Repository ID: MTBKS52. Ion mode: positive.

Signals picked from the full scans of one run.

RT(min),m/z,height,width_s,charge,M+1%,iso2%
15.57,186.984,3.4e1,4,-,-,-
15.57,512.514,3.4e1,18,-,-,-
15.57,595.592,2.5e1,5,-,-,-
15.57,575.534,1.9e1,6,-,-,-
15.57,668.597,1.5e1,5,-,-,-
15.57,447.249,1.4e1,5,-,-,-
15.58,548.508,3.8e1,3,-,-,-
15.58,115.964,3.6e1,5,-,-,-
15.58,546.502,2.9e1,9,-,-,-
15.58,508.492,2.4e1,5,-,-,-
15.58,511.491,2.1e1,5,-,-,-
15.58,513.531,1.5e1,4,-,-,-
15.58,590.566,4.4e1,3,-,-,-
15.58,142.990,3.8e1,7,-,-,-
15.58,535.501,2.5e1,9,-,-,-
15.58,525.513,2.4e1,3,-,-,-
15.58,633.608,2.3e1,4,-,-,-
15.58,541.544,2.2e1,4,-,-,-
15.58,521.478,1.7e1,8,-,-,-
15.59,337.274,4.2e1,12,-,-,-
15.59,648.628,4.2e1,6,-,-,-
15.59,596.599,4.0e1,11,-,-,-
15.59,664.653,3.2e1,5,-,-,-
15.59,567.554,3.0e1,5,-,-,-
15.59,551.523,2.7e1,10,-,-,-
15.59,652.660,2.5e1,4,-,-,-
15.59,628.563,2.5e1,8,-,-,-
15.60,582.586,4.1e1,11,-,-,-
15.60,508.254,1.9e1,5,-,-,-
15.60,675.654,1.4e1,8,-,-,-
15.61,526.524,4.7e1,8,-,-,-
15.61,548.517,4.6e1,10,-,-,-
15.61,510.493,3.9e1,3,-,-,-
15.61,607.590,3.4e1,3,-,-,-
15.61,658.609,3.3e1,3,-,-,-
15.61,115.966,3.2e1,8,-,-,-
15.61,539.530,2.7e1,2,-,-,-
15.61,449.267,2.4e1,6,-,-,-
15.61,686.646,2.1e1,5,-,-,-
15.62,619.603,2.5e1,7,-,-,-
15.62,649.635,2.4e1,10,-,-,-
15.62,467.285,2.2e1,6,-,-,-
15.62,513.525,1.8e1,3,-,-,-
15.62,531.251,1.8e1,4,-,-,-
15.62,640.553,1.6e1,4,-,-,-
15.62,183.965,1.3e1,4,-,-,-
15.63,526.537,3.9e1,6,-,-,-
15.63,579.565,2.9e1,10,-,-,-
15.63,615.393,2.9e1,2,-,-,-
15.63,498.500,2.7e1,7,-,-,-
15.63,245.884,2.7e1,4,-,-,-
15.63,672.629,2.6e1,7,-,-,-
15.64,522.493,4.1e1,6,-,-,-
15.64,145.958,4.0e1,6,-,-,-
15.64,660.633,3.7e1,10,-,-,-
15.64,609.597,2.9e1,3,-,-,-
15.64,551.535,2.5e1,8,-,-,-
15.64,540.538,4.0e1,3,-,-,-
15.65,566.554,6.1e1,7,-,-,-
15.65,606.592,5.6e1,7,-,-,-
15.65,562.523,4.9e1,4,-,-,-
15.65,620.604,4.9e1,22,-,-,-
15.65,568.568,4.4e1,5,-,-,-
15.65,646.613,4.4e1,4,-,-,-
15.65,590.561,4.4e1,6,-,-,-
15.65,186.980,4.2e1,18,-,-,-
15.65,610.614,4.1e1,5,-,-,-
15.65,595.595,3.1e1,5,-,-,-
15.65,616.406,2.9e1,5,-,-,-
15.65,546.491,2.7e1,7,-,-,-
15.65,700.680,2.0e1,5,-,-,-
15.65,511.491,1.8e1,3,-,-,-
15.65,718.701,1.7e1,5,-,-,-
15.65,492.460,1.6e1,6,-,-,-
15.66,144.985,6.6e1,14,-,-,-
15.66,550.529,6.4e1,13,-,-,-
15.66,632.602,4.2e1,20,-,-,-
15.66,574.532,4.1e1,8,-,-,-
15.66,927.239,2.3e1,6,-,-,-
15.66,663.662,2.2e1,6,-,-,-
15.66,381.237,2.2e1,4,-,-,-
15.66,649.423,1.9e1,8,-,-,-
15.66,112.085,1.5e1,7,-,-,-
15.67,604.574,4.5e1,13,-,-,-
15.67,435.291,1.4e1,4,-,-,-
15.68,579.558,3.7e1,4,-,-,-
15.68,526.530,3.7e1,5,-,-,-
15.68,284.913,2.8e1,12,-,-,-
15.68,563.524,2.8e1,7,-,-,-
15.68,632.419,1.7e1,7,-,-,-
15.68,313.911,1.6e1,6,-,-,-
15.68,499.486,1.5e1,4,-,-,-
15.69,580.574,5.8e1,12,-,-,-
15.69,608.609,5.2e1,8,-,-,-
15.69,554.555,5.0e1,4,-,-,-
15.69,538.523,5.0e1,7,-,-,-
15.69,607.585,2.9e1,3,-,-,-
15.69,678.675,2.5e1,4,-,-,-
15.69,633.614,2.1e1,5,-,-,-
15.69,244.893,1.3e1,2,-,-,-
